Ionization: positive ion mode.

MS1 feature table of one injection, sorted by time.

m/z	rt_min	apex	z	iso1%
608.566	16.31	6.8e1	-	-
522.475	16.31	4.1e1	1	50
671.569	16.31	2.0e1	-	-
715.156	16.31	1.3e1	-	-
634.584	16.32	7.3e1	-	-
621.571	16.32	3.9e1	-	-
589.500	16.32	3.2e1	-	-
686.615	16.32	3.0e1	-	-
102.131	16.32	1.9e1	-	-
149.025	16.32	1.3e1	-	-
636.590	16.33	5.9e1	-	-
562.498	16.33	5.4e1	-	-
662.600	16.33	5.2e1	-	-
925.569	16.33	4.3e1	1	50
623.584	16.33	4.1e1	-	-
100.512	16.33	3.5e1	-	-
603.515	16.33	3.4e1	-	-
619.551	16.33	3.3e1	-	-
628.528	16.33	3.1e1	-	-
659.583	16.33	2.8e1	-	-
712.631	16.33	1.7e1	-	-
744.678	16.33	1.4e1	-	-
630.556	16.34	5.3e1	-	-
526.500	16.34	3.8e1	-	-
433.207	16.34	1.9e1	-	-
141.988	16.34	1.9e1	-	-
129.992	16.34	1.8e1	-	-
730.679	16.34	1.7e1	-	-
144.985	16.35	7.2e1	-	-
590.529	16.35	6.4e1	-	-
552.517	16.35	6.0e1	-	-
644.571	16.35	4.5e1	-	-
548.481	16.35	4.1e1	-	-
560.471	16.35	3.9e1	-	-
564.505	16.35	6.7e1	-	-
618.556	16.35	6.0e1	-	-
226.949	16.35	3.3e1	-	-
670.593	16.35	2.5e1	-	-
576.506	16.36	6.0e1	-	-
602.529	16.36	4.9e1	-	-
638.615	16.36	4.4e1	-	-
647.584	16.36	3.7e1	-	-
615.523	16.36	2.9e1	-	-
512.494	16.36	2.6e1	-	-
549.475	16.36	2.5e1	-	-
243.888	16.36	1.5e1	-	-
632.570	16.37	6.1e1	-	-
662.611	16.37	5.6e1	-	-
593.543	16.37	3.9e1	-	-
672.596	16.37	3.6e1	-	-
678.641	16.37	3.3e1	-	-
553.507	16.37	3.2e1	-	-
656.552	16.37	2.8e1	-	-
637.616	16.37	2.4e1	-	-
102.135	16.37	1.8e1	-	-
719.666	16.37	1.6e1	-	-
515.319	16.37	1.6e1	-	-
147.930	16.37	1.3e1	-	-
622.584	16.38	6.3e1	-	-
554.533	16.38	5.2e1	-	-
619.554	16.38	3.8e1	-	-
273.159	16.38	3.4e1	-	-
641.542	16.38	2.3e1	-	-
606.544	16.39	7.1e1	-	-
642.544	16.39	3.7e1	-	-
471.296	16.39	2.3e1	-	-
535.473	16.39	1.9e1	-	-
513.487	16.39	1.4e1	-	-
590.520	16.40	6.9e1	-	-
837.529	16.40	6.3e1	-	-
625.157	16.40	6.2e1	-	-
692.645	16.40	3.1e1	-	-
184.987	16.40	2.6e1	-	-
582.550	16.41	6.5e1	-	-
615.094	16.41	6.5e1	1	56
639.167	16.41	3.8e1	-	-
614.513	16.41	3.4e1	-	-
716.644	16.41	2.4e1	-	-
714.645	16.41	2.1e1	2	62
698.605	16.41	2.1e1	-	-
182.964	16.41	2.1e1	-	-
102.093	16.41	1.9e1	-	-
643.556	16.41	1.6e1	-	-
399.290	16.41	1.4e1	-	-
638.177	16.41	5.8e1	1	53
570.555	16.41	3.0e1	-	-
215.120	16.41	2.9e1	-	-
496.464	16.41	2.6e1	-	-
470.445	16.41	1.8e1	-	-
186.151	16.41	1.7e1	-	-
793.505	16.42	7.2e1	-	-
564.514	16.42	6.1e1	-	-
646.574	16.42	5.4e1	-	-
616.108	16.42	4.9e1	-	-
589.500	16.42	3.2e1	-	-
665.630	16.42	2.3e1	-	-
541.519	16.42	2.0e1	-	-
615.104	16.43	7.5e1	-	-
624.591	16.43	5.9e1	-	-
638.597	16.43	5.7e1	-	-
626.157	16.43	4.7e1	-	-
607.549	16.43	3.9e1	-	-
688.622	16.43	3.4e1	-	-
561.472	16.43	2.5e1	-	-
223.987	16.43	1.3e1	-	-
540.508	16.44	5.8e1	-	-
538.501	16.44	5.5e1	-	-
591.531	16.44	4.1e1	-	-
635.578	16.44	3.2e1	-	-
618.546	16.45	5.9e1	-	-
524.477	16.45	4.1e1	-	-
603.529	16.45	3.1e1	-	-
537.488	16.45	2.9e1	-	-
621.388	16.45	2.7e1	-	-
103.962	16.45	2.3e1	-	-
671.588	16.45	1.8e1	-	-
610.582	16.46	5.1e1	-	-
413.251	16.46	4.7e1	-	-
630.545	16.46	4.2e1	-	-
664.624	16.46	4.1e1	-	-
637.591	16.46	3.5e1	-	-
744.529	16.46	3.3e1	-	-
100.515	16.46	2.2e1	-	-
596.563	16.46	6.6e1	-	-
616.543	16.46	5.7e1	-	-
102.132	16.46	2.7e1	-	-
745.513	16.46	2.5e1	-	-
749.476	16.47	7.3e1	-	-
582.559	16.47	6.0e1	-	-
648.599	16.47	5.9e1	-	-
588.503	16.47	5.4e1	-	-
607.559	16.47	3.8e1	-	-
706.670	16.47	3.0e1	-	-
158.962	16.47	2.8e1	-	-
677.622	16.47	2.1e1	-	-
594.561	16.48	6.6e1	-	-
568.540	16.48	5.8e1	-	-
705.468	16.48	5.5e1	-	-
648.588	16.48	4.9e1	-	-
510.465	16.48	4.3e1	-	-
567.528	16.48	3.9e1	-	-
265.954	16.48	3.5e1	-	-
601.503	16.48	3.0e1	-	-
441.273	16.48	2.7e1	-	-
518.425	16.48	1.7e1	-	-
626.622	16.48	1.6e1	-	-
634.592	16.49	6.5e1	-	-
548.484	16.49	5.3e1	-	-
674.612	16.49	3.8e1	-	-
698.596	16.49	2.4e1	-	-
734.691	16.49	1.7e1	-	-
604.544	16.50	5.8e1	-	-
586.497	16.50	3.8e1	-	-
551.491	16.50	3.8e1	-	-
615.514	16.50	2.5e1	-	-
681.632	16.50	1.7e1	-	-
653.650	16.50	1.6e1	-	-
421.302	16.50	1.4e1	-	-
567.300	16.50	1.4e1	-	-
564.515	16.51	7.0e1	-	-
618.558	16.51	6.1e1	-	-
146.985	16.51	3.5e1	-	-
496.452	16.51	2.2e1	-	-
391.269	16.51	1.4e1	-	-
634.575	16.52	6.6e1	-	-
654.568	16.52	3.4e1	-	-
693.618	16.52	1.7e1	-	-
576.508	16.52	6.1e1	-	-
614.517	16.52	4.1e1	-	-
690.636	16.52	3.4e1	-	-
158.966	16.52	2.9e1	-	-
702.645	16.52	2.8e1	-	-
620.572	16.53	5.8e1	-	-
537.480	16.53	3.1e1	-	-
649.599	16.53	2.7e1	-	-
570.552	16.53	2.4e1	-	-
518.435	16.53	2.0e1	-	-
506.440	16.53	2.0e1	-	-
186.147	16.53	1.7e1	-	-
580.538	16.54	7.5e1	-	-
560.476	16.54	3.2e1	-	-
589.509	16.54	3.0e1	-	-
561.480	16.54	2.8e1	-	-
599.485	16.54	1.9e1	-	-
144.986	16.55	5.5e1	-	-
540.519	16.55	4.6e1	-	-
226.949	16.55	4.4e1	-	-
522.464	16.55	3.9e1	-	-
273.157	16.55	3.8e1	-	-
184.983	16.55	2.1e1	-	-
715.630	16.55	1.5e1	-	-
632.571	16.56	5.3e1	-	-
652.629	16.56	4.5e1	-	-
678.622	16.56	3.5e1	-	-
441.279	16.56	3.4e1	-	-
603.510	16.56	2.8e1	-	-
215.119	16.56	2.7e1	-	-
647.580	16.56	2.7e1	-	-
670.583	16.56	2.4e1	-	-
102.084	16.56	1.8e1	-	-
